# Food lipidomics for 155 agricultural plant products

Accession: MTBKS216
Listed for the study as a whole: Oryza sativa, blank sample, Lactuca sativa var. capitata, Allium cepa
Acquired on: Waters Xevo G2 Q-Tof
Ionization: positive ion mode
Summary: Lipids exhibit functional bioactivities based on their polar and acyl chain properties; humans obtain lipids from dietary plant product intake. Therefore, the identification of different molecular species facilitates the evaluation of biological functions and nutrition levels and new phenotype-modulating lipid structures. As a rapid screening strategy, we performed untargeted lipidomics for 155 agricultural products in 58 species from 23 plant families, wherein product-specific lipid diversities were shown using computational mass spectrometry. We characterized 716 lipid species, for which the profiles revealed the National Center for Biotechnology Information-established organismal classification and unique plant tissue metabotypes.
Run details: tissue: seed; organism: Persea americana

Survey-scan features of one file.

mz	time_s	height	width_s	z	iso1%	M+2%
413.2565	713	4.0e2	1	-	-	-
392.2885	714	7.5e2	2	1	18	-
167.0377	714	5.9e2	2	-	-	-
151.1259	714	3.3e2	1	-	-	-
139.1250	715	4.4e2	6	-	-	-
171.1521	715	5.6e2	2	-	-	-
301.2161	715	5.0e2	1	-	-	-
111.0969	715	4.8e2	2	-	-	-
125.1067	715	4.0e2	4	-	-	-
392.2841	715	3.6e2	2	-	-	-
171.1573	716	4.5e2	1	-	-	-
142.1235	716	4.1e2	1	-	-	-
248.1625	716	4.1e2	2	-	-	-
392.2931	716	4.3e2	2	-	-	-
156.1403	716	3.5e2	1	-	-	-
188.9603	717	1.1e3	7	-	-	-
147.9308	717	1.0e3	5	-	-	-
279.1593	717	5.1e2	3	-	-	-
169.1347	718	1.2e3	5	-	-	-
111.0935	718	5.1e2	3	-	-	-
149.9332	718	1.4e3	6	-	-	-
207.1609	718	4.5e2	1	-	-	-
190.9620	718	7.6e2	2	-	-	-
167.0342	718	7.1e2	1	-	-	-
155.1185	718	6.7e2	2	-	-	-
149.0253	719	9.3e2	13	-	-	-
125.1100	719	6.8e2	2	-	-	-
183.1499	720	5.0e2	8	-	-	-
188.9558	720	8.2e2	2	-	-	-
114.0945	720	4.3e2	10	-	-	-
851.7784	720	3.7e2	2	-	-	-
171.1502	721	5.3e2	4	-	-	-
151.0973	721	4.8e2	2	-	-	-
151.1250	721	3.9e2	1	-	-	-
227.1308	721	3.3e2	2	-	-	-
251.1866	721	4.1e2	3	-	-	-
149.9314	722	1.1e3	6	-	-	-
190.9594	722	8.4e2	6	-	-	-
149.0213	722	6.2e2	2	-	-	-
338.3397	722	5.1e2	1	-	-	-
183.1491	723	6.2e2	5	-	-	-
207.1561	723	3.4e2	2	-	-	-
391.2938	723	8.4e2	2	-	-	-
171.1475	723	6.8e2	9	-	-	-
876.8100	723	3.4e2	2	-	-	-
129.1020	723	5.9e2	4	-	-	-
129.1063	724	5.9e2	3	-	-	-
155.1161	724	5.3e2	2	-	-	-
338.3433	724	4.0e2	5	-	-	-
279.1671	725	6.0e2	1	-	-	-
392.2853	725	5.3e2	5	-	-	-
139.1231	725	4.0e2	2	-	-	-
149.0244	727	1.2e3	7	-	-	-
876.7971	727	4.0e2	4	-	-	-
690.4827	727	4.0e2	2	-	-	-
184.1528	727	4.0e2	3	-	-	-
199.1738	727	3.3e2	4	-	-	-
114.0932	727	3.9e2	3	-	-	-
129.1011	729	7.2e2	1	-	-	-
199.1380	729	5.6e2	2	-	-	-
183.1426	730	3.3e2	3	-	-	-
427.3778	730	7.0e2	1	1	24	-
195.1380	730	3.4e2	3	-	-	-
279.1618	730	5.4e2	10	-	-	-
158.1581	730	3.4e2	4	-	-	-
285.2293	731	3.6e2	2	-	-	-
392.2931	731	4.1e2	3	-	-	-
111.0949	731	5.8e2	3	-	-	-
183.1559	731	5.1e2	2	-	-	-
151.1246	732	4.8e2	3	-	-	-
155.1165	732	5.2e2	1	-	-	-
188.9592	732	1.1e3	10	-	-	-
241.2041	733	4.2e2	4	-	-	-
802.8042	733	6.0e2	2	-	-	-
171.1322	733	4.0e2	2	-	-	-
149.0210	733	5.2e2	2	-	-	-
158.1534	733	3.4e2	2	-	-	-
139.1214	734	4.0e2	3	-	-	-
129.1051	735	3.8e2	4	-	-	-
142.1205	735	3.3e2	2	-	-	-
190.9601	735	9.7e2	3	-	-	-
199.1670	736	4.6e2	2	-	-	-
313.2795	736	3.4e2	2	-	-	-
147.9325	736	1.4e3	17	-	-	-
207.1628	736	4.2e2	2	-	-	-
114.0927	736	7.2e2	1	-	-	-
803.8378	737	4.2e2	2	-	-	-
301.2198	737	1.1e3	3	-	-	-
171.1530	737	5.1e2	11	-	-	-
207.1562	737	4.5e2	6	-	-	-
392.2885	737	4.9e2	7	-	-	-
802.8445	737	9.6e2	4	-	-	-
777.8495	737	5.7e2	2	-	-	-
776.8196	738	1.0e3	5	-	-	-
301.2148	738	5.8e2	4	-	-	-
111.0977	738	4.3e2	2	-	-	-
139.0454	738	3.6e2	2	-	-	-
392.2826	738	5.6e2	2	1	34	-
876.7998	738	1.0e3	2	-	-	-
129.0993	738	5.1e2	3	-	-	-
874.7873	738	3.4e2	3	1	28	-
183.1500	739	6.2e2	4	-	-	-
139.1257	739	5.4e2	2	-	-	-
759.7904	739	4.3e2	1	-	-	-
427.3804	739	5.7e2	6	-	-	-
142.1207	739	5.0e2	2	-	-	-
167.0357	739	4.5e2	3	-	-	-
279.1559	740	5.1e2	4	-	-	-
151.1261	741	4.2e2	2	-	-	-
147.9358	741	1.1e3	3	-	-	-
301.2041	741	7.9e2	1	-	-	-
1264.1673	741	5.8e2	2	-	-	-
199.1695	741	5.6e2	2	-	-	-
190.9577	741	1.3e3	2	-	-	-
802.8318	741	1.0e3	3	-	-	-
207.1653	742	6.6e2	1	-	-	-
157.1368	742	4.1e2	2	-	-	-
155.1259	742	3.5e2	2	-	-	-
188.9601	742	7.7e2	2	-	-	-
171.1498	743	5.6e2	5	-	-	-
848.7588	743	4.0e2	2	-	-	-
828.8445	743	4.8e2	2	-	-	-
155.1202	744	4.1e2	2	-	-	-
149.0250	744	1.2e3	3	-	-	-
171.1430	744	4.6e2	2	-	-	-
151.1252	744	4.1e2	4	-	-	-
114.0950	744	3.8e2	2	-	-	-
803.8478	744	3.8e2	2	-	-	-
301.2140	745	6.4e2	3	-	-	-
128.1083	745	5.9e2	4	-	-	-
129.1033	745	5.8e2	2	-	-	-
139.1256	745	4.6e2	3	-	-	-
450.3554	745	3.6e2	2	-	-	-
822.7470	745	3.5e2	1	-	-	-
156.1396	745	8.4e2	1	-	-	-
183.1526	746	4.7e2	2	-	-	-
251.1846	747	3.8e2	2	-	-	-
118.0894	747	3.7e2	4	-	-	-
167.0370	747	5.0e2	4	-	-	-
147.9329	747	1.3e3	2	-	-	-
169.1356	747	1.0e3	11	-	-	-
151.1195	747	4.4e2	2	-	-	-
802.8222	747	3.4e2	2	1	70	-
158.1548	748	5.0e2	2	-	-	-
209.0849	748	3.9e2	1	-	-	-
199.1687	749	3.6e2	4	-	-	-
167.0328	749	3.4e2	5	-	-	-
188.9567	750	8.0e2	3	-	-	-
149.0263	750	1.0e3	9	-	-	-
171.1502	750	5.8e2	3	-	-	-
149.9322	750	1.5e3	8	-	-	-
151.1272	750	3.5e2	3	-	-	-
301.2130	750	4.9e2	4	-	-	-
690.5023	751	4.1e2	3	-	-	-
876.7884	751	3.4e2	3	-	-	-
188.9609	751	7.7e2	4	-	-	-
427.3801	752	8.7e2	2	-	-	-
199.1738	752	4.4e2	4	-	-	-
171.1479	752	8.9e2	1	-	-	-
155.1171	752	4.2e2	3	-	-	-
139.1237	753	5.1e2	3	-	-	-
403.2318	753	4.0e2	2	-	-	-
125.1087	753	7.4e2	2	-	-	-
167.0366	753	5.5e2	1	-	-	-
188.9576	753	9.8e2	3	-	-	-
170.1320	754	1.1e3	5	-	-	-
188.9625	754	8.5e2	3	-	-	-
171.1509	754	6.5e2	5	-	-	-
151.1223	754	4.5e2	1	-	-	-
718.5219	754	3.6e2	1	-	-	-
850.7738	755	4.3e2	2	-	-	-
139.1220	755	3.6e2	1	-	-	-
111.0927	756	7.2e2	5	-	-	-
129.1066	756	5.2e2	3	-	-	-
137.1034	756	3.9e2	2	-	-	-
188.9589	756	9.6e2	2	-	-	-
207.1637	756	4.6e2	3	-	-	-
146.1201	756	4.3e2	2	-	-	-
199.1679	757	5.7e2	3	-	-	-
690.5053	757	4.4e2	2	-	-	-
279.1575	757	3.4e2	2	-	-	-
190.9592	757	1.0e3	20	-	-	-
167.0362	757	3.2e2	5	-	-	-
183.1527	758	5.3e2	3	-	-	-
155.1200	758	3.3e2	3	-	-	-
301.2169	758	4.3e2	5	-	-	-
170.1378	759	4.4e2	3	-	-	-
137.1097	759	7.3e2	1	-	-	-
142.1295	760	3.3e2	2	-	-	-
151.1256	760	4.3e2	2	-	-	-
129.1039	760	4.3e2	7	-	-	-
188.9609	761	8.7e2	4	-	-	-
149.9322	761	1.3e3	10	-	-	-
111.0931	761	5.2e2	4	-	-	-
169.1337	762	9.4e2	2	-	-	-
155.1225	762	4.0e2	1	-	-	-
170.1297	762	1.2e3	9	-	-	-
125.1063	762	3.4e2	3	-	-	-
413.2636	763	5.6e2	2	-	-	-
170.1329	764	1.2e3	2	-	-	-
690.5018	764	4.3e2	3	-	-	-
169.1374	764	5.5e2	2	-	-	-
183.1489	764	4.6e2	3	-	-	-
279.1572	765	3.9e2	1	-	-	-
114.0920	765	5.2e2	2	-	-	-
205.0709	766	3.7e2	2	-	-	-
170.1301	766	1.3e3	6	-	-	-
169.1348	767	9.2e2	4	-	-	-
171.1560	767	4.5e2	2	-	-	-
125.1090	767	4.7e2	2	-	-	-
147.9330	768	1.2e3	24	-	-	-
207.1587	768	6.5e2	2	-	-	-
391.2838	768	7.0e2	5	-	-	-
128.1083	768	3.9e2	2	-	-	-
716.5133	768	5.7e2	2	-	-	-
690.5053	769	7.1e2	2	1	24	-
188.9570	769	8.6e2	2	-	-	-
301.2153	769	3.8e2	2	-	-	-
111.0969	770	3.3e2	2	-	-	-
199.1769	770	4.1e2	2	-	-	-
690.5139	770	3.9e2	2	-	-	-
215.0254	771	4.6e2	1	-	-	-
234.0557	771	4.5e2	2	-	-	-
171.1478	771	5.6e2	3	-	-	-
171.1438	772	5.5e2	1	-	-	-
234.0536	772	1.1e3	1	-	-	-
251.1819	772	3.9e2	3	-	-	-
467.7963	773	4.0e2	2	-	-	-
190.9534	773	8.2e2	3	-	-	-
555.8899	773	3.7e2	2	-	-	-
170.1291	773	9.1e2	8	-	-	-
125.1022	774	3.5e2	2	-	-	-
139.1231	775	3.5e2	2	-	-	-
190.9583	776	9.9e2	4	-	-	-
111.0906	776	4.2e2	2	-	-	-
170.1263	777	5.8e2	2	-	-	-
876.8042	777	3.9e2	1	-	-	-
207.1563	777	3.7e2	3	-	-	-
171.1442	777	5.1e2	2	-	-	-
147.9288	778	9.1e2	2	-	-	-
111.0915	779	3.6e2	1	-	-	-
200.0587	779	3.3e2	3	-	-	-
188.9574	780	9.8e2	12	-	-	-
186.0446	780	4.8e2	4	-	-	-
147.9308	780	1.1e3	5	-	-	-
171.1491	782	6.3e2	4	-	-	-
111.0876	782	3.6e2	2	-	-	-
169.1335	782	3.4e2	2	-	-	-
171.1443	783	5.0e2	3	-	-	-
111.0920	784	4.6e2	2	-	-	-
144.9847	785	3.3e2	6	-	-	-
170.1276	786	5.3e2	5	-	-	-
200.0598	787	4.2e2	3	-	-	-
144.9806	788	7.5e2	4	-	-	-
190.9577	788	8.9e2	15	-	-	-
149.9308	788	1.2e3	13	-	-	-
171.1497	789	6.8e2	4	-	-	-
129.1010	789	6.2e2	3	-	-	-
200.0581	789	4.3e2	2	-	-	-
170.1251	791	4.7e2	4	-	-	-
155.1153	791	6.0e2	3	-	-	-
171.1488	793	9.1e2	1	-	-	-
188.9600	793	6.2e2	4	-	-	-
170.1299	794	7.2e2	2	-	-	-
167.0070	794	3.3e2	2	-	-	-
149.9306	795	9.7e2	4	-	-	-
171.1467	795	6.9e2	2	-	-	-
197.0012	796	3.8e2	6	-	-	-
188.9560	796	1.1e3	2	-	-	-
147.9348	798	5.1e2	2	-	-	-
128.1066	799	4.2e2	1	-	-	-
146.9797	799	1.0e3	2	-	-	-
171.1465	800	1.1e3	1	-	-	-
197.0007	800	5.9e2	1	-	-	-
169.1396	800	3.8e2	2	-	-	-
147.9308	800	1.1e3	8	-	-	-
155.9738	800	4.5e2	1	-	-	-
147.9343	802	8.6e2	2	-	-	-
188.9565	802	7.6e2	2	-	-	-
155.9722	803	4.1e2	2	-	-	-
188.9559	804	7.9e2	2	-	-	-
190.9555	805	9.7e2	2	-	-	-
171.1313	805	3.4e2	3	-	-	-
171.1498	806	6.9e2	6	-	-	-
103.9576	806	3.5e2	2	-	-	-
144.9827	807	1.8e3	38	-	-	-
147.9324	808	7.4e2	2	-	-	-
183.1435	808	5.7e2	2	-	-	-
118.0844	808	4.9e2	1	-	-	-
188.9560	809	9.9e2	3	-	-	-
105.9508	809	5.9e2	1	-	-	-
190.9530	810	8.6e2	3	-	-	-
147.9307	810	1.1e3	5	-	-	-
188.9601	811	8.1e2	3	-	-	-
103.9572	811	4.2e2	2	-	-	-
197.0009	811	4.1e2	4	-	-	-
103.9521	813	5.1e2	1	-	-	-
188.9569	813	8.6e2	3	-	-	-
129.0977	813	4.5e2	3	-	-	-
170.1271	814	6.6e2	4	-	-	-
190.9573	814	9.0e2	2	-	-	-
128.1072	815	3.3e2	3	-	-	-
103.9569	815	7.5e2	2	-	-	-
171.1505	816	8.8e2	4	-	-	-
188.9606	818	8.1e2	4	-	-	-
170.1282	819	4.5e2	3	-	-	-
146.9793	819	6.2e2	3	-	-	-
155.9710	819	5.9e2	2	-	-	-
182.9827	819	3.5e2	1	-	-	-
207.1508	819	3.9e2	2	-	-	-
190.9569	820	7.4e2	4	-	-	-
171.1475	822	9.9e2	2	-	-	-
103.9555	822	3.4e2	2	-	-	-
171.1499	822	8.5e2	3	-	-	-
146.9818	822	7.7e2	8	-	-	-
190.9595	823	6.8e2	2	-	-	-
147.9314	824	1.2e3	12	-	-	-
170.1308	824	6.4e2	5	-	-	-
391.2930	824	4.3e2	1	-	-	-
196.9980	826	3.6e2	2	-	-	-
190.9597	827	7.0e2	5	-	-	-
190.9569	828	9.4e2	6	-	-	-
197.0017	828	3.4e2	2	-	-	-
170.1283	828	8.2e2	2	-	-	-
170.1320	829	7.3e2	3	-	-	-
149.9359	830	5.9e2	2	-	-	-
171.1511	830	9.3e2	7	-	-	-
129.0998	831	4.6e2	2	-	-	-
207.1596	831	4.0e2	2	-	-	-
197.0027	832	5.1e2	2	-	-	-
205.0612	832	5.1e2	3	-	-	-
177.0602	833	3.8e2	2	-	-	-
171.1355	833	3.6e2	1	-	-	-
279.0994	834	3.7e2	1	-	-	-
103.9563	834	3.4e2	1	-	-	-
391.2851	834	3.9e2	2	-	-	-
197.0034	835	4.0e2	1	-	-	-
146.9830	835	5.7e2	3	-	-	-
170.1278	837	5.7e2	8	-	-	-
146.9810	837	7.2e2	3	-	-	-
190.9605	837	7.8e2	1	-	-	-
153.1236	837	3.8e2	2	-	-	-
149.9309	838	1.3e3	9	-	-	-
128.1042	838	3.9e2	1	-	-	-
129.1012	839	3.6e2	3	-	-	-
171.1484	840	7.8e2	7	-	-	-
207.1566	840	3.4e2	4	-	-	-
147.9328	841	9.4e2	1	-	-	-
170.1291	842	6.8e2	3	-	-	-
139.0434	842	4.3e2	1	-	-	-
171.1486	843	1.1e3	3	-	-	-
146.9777	843	8.5e2	2	-	-	-
190.9575	843	8.3e2	8	-	-	-
197.0009	843	5.1e2	8	-	-	-
182.9832	845	4.8e2	3	-	-	-
144.9810	845	1.2e3	4	-	-	-
196.9968	845	4.8e2	3	-	-	-
146.9782	846	7.8e2	2	-	-	-
170.1285	847	5.2e2	3	-	-	-
147.9306	848	1.2e3	13	-	-	-
188.9564	848	9.8e2	6	-	-	-
196.9932	850	6.6e2	2	-	-	-
146.9828	850	5.2e2	3	-	-	-
171.1524	850	6.4e2	2	-	-	-
146.9739	851	5.2e2	3	-	-	-
149.9310	851	9.6e2	6	-	-	-
172.9546	853	3.7e2	2	-	-	-
170.1263	853	7.2e2	2	-	-	-
196.9985	853	5.6e2	4	-	-	-
188.9590	854	9.6e2	4	-	-	-
147.9355	854	9.8e2	2	-	-	-
170.1272	859	6.8e2	1	-	-	-
197.0028	859	5.2e2	6	-	-	-
171.1511	859	8.4e2	7	-	-	-
197.0071	860	6.2e2	2	-	-	-
149.0252	860	3.9e2	2	-	-	-
139.0455	860	7.0e2	2	-	-	-
155.9746	861	4.7e2	1	-	-	-
171.1454	861	4.7e2	1	-	-	-
170.1273	861	6.2e2	2	-	-	-
170.1304	862	6.5e2	4	-	-	-
131.1084	863	3.8e2	1	-	-	-
170.1265	864	7.2e2	2	-	-	-
147.9310	865	1.1e3	16	-	-	-
171.1493	865	8.5e2	5	-	-	-
215.0238	866	8.5e2	2	-	-	-
190.9551	867	9.3e2	3	-	-	-
136.0787	868	3.9e2	1	-	-	-
118.0832	869	4.5e2	2	-	-	-
171.1515	869	4.9e2	2	-	-	-
